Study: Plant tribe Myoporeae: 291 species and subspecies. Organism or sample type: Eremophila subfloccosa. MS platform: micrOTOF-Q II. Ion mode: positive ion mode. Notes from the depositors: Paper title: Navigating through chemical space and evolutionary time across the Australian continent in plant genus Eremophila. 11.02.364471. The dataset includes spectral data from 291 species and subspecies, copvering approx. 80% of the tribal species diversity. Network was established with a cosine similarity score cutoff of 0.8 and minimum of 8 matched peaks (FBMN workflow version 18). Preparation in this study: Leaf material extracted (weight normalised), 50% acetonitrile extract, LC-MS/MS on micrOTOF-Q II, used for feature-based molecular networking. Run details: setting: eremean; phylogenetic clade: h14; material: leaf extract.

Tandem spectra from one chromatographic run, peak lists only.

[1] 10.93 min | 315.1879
{136.0181/2 161.0953/4 189.0886/3 254.0567/42 255.0582/7 271.0566/3 282.0515/100 283.0546/16 284.0601/2 285.0443/3 299.0559/4 300.0620/48 301.0656/10}

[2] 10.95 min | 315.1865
{136.0152/4 161.0968/8 175.0728/2 189.0881/4 215.1408/3 226.0644/3 254.0565/53 255.0594/7 270.0535/2 271.0618/3 282.0519/100 283.0562/14 284.0573/3 299.0631/3 300.0645/53 301.0690/9}

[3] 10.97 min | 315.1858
{136.0167/3 161.0942/7 189.0874/3 215.1425/3 254.0561/50 255.0618/9 271.0532/4 282.0523/100 283.0547/16 284.0597/3 285.0398/4 299.0568/3 299.1049/2 300.0616/52 301.0636/7 302.0671/2}

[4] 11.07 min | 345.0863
{256.1099/11 265.1497/12 284.0695/33 293.1471/11 300.2093/11 312.0680/53 313.0556/20 329.8835/15 330.0760/100 331.0745/30}

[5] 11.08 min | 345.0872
{96.9973/4 137.0278/4 164.0535/4 185.0904/5 212.8447/3 284.0661/30 285.0645/3 285.1710/4 297.0390/4 312.0619/60 313.0609/21 329.0560/5 330.0730/100 331.0729/19}

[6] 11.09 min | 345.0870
{148.0483/2 284.0668/30 285.0706/9 286.0861/3 297.0572/3 298.0354/2 298.1133/2 300.0619/2 302.0822/3 312.0612/77 313.0660/13 314.0562/4 315.0436/6 329.0843/2 330.0732/100 331.0748/19 331.2157/2}

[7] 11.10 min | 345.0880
{136.0143/3 284.0674/33 285.0693/8 301.0680/2 312.0623/88 313.0697/16 315.0538/3 329.0727/5 330.0723/100 331.0755/21}

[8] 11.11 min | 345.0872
{284.0665/31 285.0670/5 301.0684/2 312.0630/75 313.0671/10 314.0674/2 315.0515/4 329.0692/5 330.0732/100 331.0768/18 332.0766/6}

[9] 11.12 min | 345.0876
{284.0676/31 285.0700/4 312.0621/82 313.0655/14 314.0698/2 315.0522/3 329.0670/4 330.0730/100 331.0775/17 332.0748/3}

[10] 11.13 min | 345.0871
{284.0677/37 285.0691/5 312.0620/91 313.0663/12 314.0665/2 315.0490/3 329.0614/4 330.0734/100 331.0763/20 332.0804/3}

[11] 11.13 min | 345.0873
{284.0676/35 285.0713/5 312.0623/89 313.0652/14 314.0627/2 315.0478/4 329.0608/3 330.0727/100 331.0775/17 332.0813/2}

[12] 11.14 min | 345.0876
{284.0672/33 285.0710/6 301.0685/2 312.0621/91 313.0654/15 314.0693/2 315.0526/3 329.0618/3 330.0720/100 331.0764/16}

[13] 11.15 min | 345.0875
{284.0677/33 285.0704/5 312.0624/88 313.0669/14 315.0510/4 329.0652/2 330.0728/100 331.0764/17 332.0788/3}

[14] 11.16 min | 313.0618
{69.0328/14 133.0633/12 135.0431/10 153.0173/41 168.0099/7 181.0099/8 227.2079/7 241.1541/8 282.0446/51 283.0474/7 285.0692/20 286.0759/7 300.0651/100}

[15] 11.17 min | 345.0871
{284.0678/35 285.0709/6 312.0630/84 313.0659/15 314.0713/2 315.0523/4 329.0667/2 330.0720/100 331.0759/16 332.0793/3}

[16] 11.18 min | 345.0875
{284.0671/36 285.0720/5 312.0623/87 313.0642/15 315.0462/4 329.0620/3 330.0730/100 331.0742/19 332.0818/3}

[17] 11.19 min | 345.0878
{148.0514/2 284.0677/35 285.0689/7 312.0620/83 313.0659/13 314.0733/2 315.0492/3 329.0683/3 330.0725/100 331.0777/16 332.0770/3}

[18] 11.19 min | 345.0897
{284.0673/31 285.0702/6 312.0621/87 313.0667/15 314.0687/2 315.0495/3 329.0634/4 330.0735/100 331.0774/17 332.0836/2}

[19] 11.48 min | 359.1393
{71.0491/11 83.0118/8 111.0784/5 187.0676/5 227.0700/5 231.0621/18 243.0591/7 245.0794/11 246.1125/6 253.0818/15 255.0648/50 255.2426/5 256.0569/16 256.0991/6 257.0747/10 259.0556/7 260.0619/5 269.0772/13 271.0950/26 272.0813/5 295.1259/11 299.1317/6 313.1430/6 323.1250/23 324.1207/8 341.1389/100 342.1381/24 343.1562/6}

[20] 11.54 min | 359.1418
{71.0493/10 81.0712/7 83.0146/10 97.0680/9 227.0676/5 231.0642/25 244.0775/6 245.0876/6 255.0650/41 256.0678/5 257.0711/15 269.0881/24 270.0830/7 271.0936/21 272.0901/7 281.0798/5 295.1423/7 295.1826/6 299.1392/7 305.1156/6 313.1602/6 323.1282/28 323.2070/6 341.1370/100 342.1474/16 342.1925/9 359.1436/11}

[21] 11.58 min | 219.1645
{69.0683/37 79.0544/24 81.0678/27 83.0846/11 91.0552/35 93.0696/41 95.0838/23 105.0697/100 106.0719/11 107.0823/50 109.0996/12 117.0731/14 119.0856/95 120.0894/12 121.0968/41 123.1144/15 130.0772/16 131.0836/57 133.0998/60 135.1196/12 137.0981/14 144.0908/23 145.1008/45 147.1130/26 158.1084/10 159.1162/33 161.1326/33 173.1321/11}

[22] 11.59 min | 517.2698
{99.0641/6 161.0936/5 162.0971/5 164.9035/4 187.0761/5 191.0666/14 201.0913/4 205.0857/100 206.0875/16 219.0971/6 273.2305/4 299.1979/8 317.2130/15 335.2281/6}

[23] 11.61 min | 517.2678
{161.0984/13 173.0621/4 177.0556/4 183.0662/4 187.0803/7 189.0997/5 191.0752/9 192.0956/4 201.0927/4 201.1363/5 205.0853/100 205.1639/7 206.0885/11 219.1017/11 233.1204/6 261.1749/5 271.2140/6 299.1987/10 317.2161/7 318.2185/6}

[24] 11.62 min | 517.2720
{173.0965/4 187.0726/7 191.0756/10 201.1264/4 205.0871/100 206.0915/13 219.1024/16 243.1702/4 261.1466/4 299.2013/7 317.2202/14 335.2198/8}

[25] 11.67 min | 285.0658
{133.0637/10 147.0413/28 167.0327/60 242.0573/66 243.0349/9 243.0631/9 270.0505/100 271.0467/11}

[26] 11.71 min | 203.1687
{67.0527/9 69.0676/6 77.0472/8 79.0525/14 81.0715/22 91.0524/29 93.0687/19 95.0848/24 103.0569/10 105.0690/100 106.0757/7 107.0856/15 109.1018/14 110.1038/5 117.0656/11 119.0861/63 120.0876/7 121.0975/5 133.1013/79 134.1080/7 145.0969/12 147.1163/31 159.1141/8 160.1209/8 161.1330/8 162.1362/6 173.1287/7 175.1551/5}

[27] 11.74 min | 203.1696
{67.0553/12 69.0705/9 77.0354/5 79.0535/16 81.0693/30 83.0853/6 91.0532/24 93.0697/13 95.0857/25 105.0694/100 106.0749/9 107.0850/11 109.1003/19 117.0700/8 119.0855/58 120.0894/6 121.1006/10 123.1143/4 131.0821/11 133.1007/65 134.1050/11 135.1142/4 145.1004/13 147.1163/32 148.1197/5 159.1150/6 161.1323/12 175.1461/4}

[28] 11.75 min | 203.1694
{67.0555/14 69.0697/10 77.0382/7 79.0526/16 81.0694/29 83.0856/7 91.0543/24 93.0686/12 95.0843/30 105.0700/100 106.0732/7 107.0840/13 109.1006/15 117.0684/7 119.0846/62 120.0918/3 121.1015/12 123.1173/3 131.0860/11 132.0930/3 133.1001/76 134.1074/8 145.1015/10 147.1150/31 148.1223/5 160.1215/4 161.1363/11 173.1285/3}

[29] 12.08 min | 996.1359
{315.1201/5 680.1282/6 680.2023/7 681.0763/6 682.0701/100 683.0830/73 684.0632/11 684.1301/13 685.0879/10}

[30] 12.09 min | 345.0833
{183.0343/20 284.0595/40 312.0633/39 327.1615/26 329.0655/47 330.0665/100 331.0833/22}

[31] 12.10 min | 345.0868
{135.0443/19 284.0650/32 301.1177/18 312.0659/18 327.1567/35 329.0598/100 329.1223/24 330.0750/83}

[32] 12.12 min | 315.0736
{168.0047/4 300.0620/100 301.0656/17}

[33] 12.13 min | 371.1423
{65.0371/8 67.0538/18 95.0496/100 227.0611/9 229.0867/8 231.0654/41 241.0821/8 243.0645/11 244.0725/21 245.0792/27 251.1187/7 255.0979/13 257.0765/8 265.1270/10 279.0962/13 280.1087/10 283.0998/10 283.1343/13 284.1059/8 293.1126/21 293.1628/7 297.1078/14 311.1299/10 312.1216/10 321.1150/7 339.1206/41 340.1231/11 371.1478/23}

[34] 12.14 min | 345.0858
{159.0800/21 217.1712/22 284.0628/41 312.0687/26 315.0496/21 327.1549/93 328.1511/27 329.0602/100 330.0753/86}

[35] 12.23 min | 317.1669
{159.0786/3 168.0077/8 171.0805/4 173.0953/2 185.1091/3 201.1256/3 215.1436/4 241.1216/7 259.1298/9 260.1377/4 300.0609/100 301.0639/58 302.0712/10 315.0866/43}

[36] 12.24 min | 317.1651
{71.0457/2 85.0272/3 145.0978/3 147.0809/2 157.0644/5 159.0783/4 168.0075/5 171.0786/11 172.0848/3 185.0918/4 187.0679/4 188.0780/3 197.1012/3 199.1099/4 200.1231/3 201.0839/3 213.1324/3 215.1447/9 239.1106/3 241.1234/11 255.1793/3 259.1340/10 299.1650/6 300.0623/100 301.0645/53 302.0677/12 315.0871/38 317.1619/3}

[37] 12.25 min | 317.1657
{69.0714/4 71.0486/4 159.0785/5 161.0907/8 168.0022/4 171.0822/13 172.0975/4 173.0955/5 185.0956/4 199.1131/7 200.1125/4 201.0904/4 201.1222/4 213.1284/8 215.1369/15 216.1476/4 223.1063/4 240.1530/3 241.1218/20 255.1680/4 259.1300/27 260.1327/4 299.1862/7 300.0617/100 301.0661/60 302.0698/9 315.0872/38 317.1684/5}

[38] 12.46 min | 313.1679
{91.0497/3 95.0870/4 145.0691/3 168.0069/12 187.1010/4 195.1295/4 257.1212/5 285.0556/4 300.0611/100 301.0622/7}

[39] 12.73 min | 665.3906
{109.1009/4 123.1157/3 127.1716/2 191.0684/28 192.0672/7 203.0703/14 205.0842/54 206.0902/7 215.1469/9 217.0886/7 219.1019/26 219.1552/3 220.1067/3 229.1508/2 231.0997/8 245.1243/4 259.1325/59 260.1354/13 269.1867/3 271.2189/2 297.1826/6 313.2149/3 315.1913/100 316.1983/25 611.3808/5 611.4574/2 612.3757/4 629.3690/2}

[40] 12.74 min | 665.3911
{109.0984/3 111.1175/3 125.1279/2 191.0688/39 192.0755/4 203.0694/10 205.0849/66 206.0877/7 215.1455/5 217.0797/3 219.1013/18 220.1037/3 231.1002/6 245.1214/6 247.1286/3 259.1332/74 260.1360/14 269.1880/3 271.2081/6 297.1896/4 315.1946/100 316.1979/19 317.1949/3 593.3574/4 594.3789/2 611.3645/4 612.3953/2}

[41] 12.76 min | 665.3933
{109.0978/2 191.0675/28 192.0737/5 203.0727/11 205.0850/56 206.0852/6 215.1394/6 217.0895/3 219.1018/14 220.1063/3 231.1047/4 245.1124/7 246.1200/3 247.1347/3 259.1332/60 260.1383/13 269.1917/2 271.2029/6 297.1862/6 315.1966/100 316.1971/24 317.1987/3 333.1989/3 593.3508/4 611.4077/3 612.3802/2}

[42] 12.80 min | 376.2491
{208.1411/33 209.1243/86 292.2018/47 293.1842/47 302.1858/100 302.2211/75 303.1865/32 358.2378/26 358.3480/28}

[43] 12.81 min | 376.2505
{208.1460/11 209.1252/60 209.1986/13 210.1263/23 219.1119/12 292.2107/40 293.1875/55 294.2019/14 302.1898/100 302.3056/13 303.1852/39 358.2433/38 371.7421/11}

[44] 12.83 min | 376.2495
{85.0588/7 125.0887/7 134.0770/7 208.1497/8 209.1295/53 210.1420/10 218.1295/18 219.1114/9 275.1745/18 292.2036/100 293.1871/91 294.1826/17 302.1871/92 303.1914/36 358.2496/23}

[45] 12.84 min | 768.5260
{376.2585/100 376.3864/4 376.4629/3 377.2612/29 378.2542/4 393.2859/69 394.2843/27 395.2914/2}

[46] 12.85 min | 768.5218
{376.2596/100 377.2562/20 378.2610/4 393.2845/60 394.2818/15 395.2903/3}

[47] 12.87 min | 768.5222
{376.2575/100 377.2586/15 378.2696/3 393.2842/59 394.2830/13 395.2848/5}

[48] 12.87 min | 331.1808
{83.0819/11 135.1513/5 147.0370/6 159.0813/9 171.0752/8 185.0918/10 213.1177/11 217.0791/8 231.1003/13 232.1032/6 239.1026/9 239.1450/5 241.1198/41 243.1328/7 245.1187/6 246.9100/7 253.1272/9 255.1308/18 257.1217/18 258.1237/14 259.1248/16 260.1505/6 269.1906/12 271.1332/100 272.1334/20 273.1597/9 313.1709/16}

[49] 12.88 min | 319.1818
{69.0707/5 125.0992/5 161.1000/9 174.0668/6 175.0765/6 187.1140/8 189.0528/9 190.0958/5 190.1266/6 191.0717/7 205.0801/5 215.1421/7 217.0794/10 229.1258/5 231.1058/8 257.1909/15 301.1805/100 302.1860/19 302.2433/8 303.1962/6}

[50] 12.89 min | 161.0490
{77.0375/3 79.0533/9 91.0541/31 92.0568/4 105.0705/13 107.0467/3 115.0532/100 116.0559/9 117.0706/22 118.0692/3 133.0642/5 143.0497/5 144.0573/4 146.0736/4}

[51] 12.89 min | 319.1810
{109.0995/5 145.0661/7 160.0828/3 163.0712/5 188.1103/5 189.1050/6 189.1395/6 191.0759/5 203.0697/6 224.1557/4 229.1154/8 231.0972/4 231.1708/4 243.1223/4 243.2593/4 245.1586/3 257.2020/6 301.1803/100 302.1820/21}
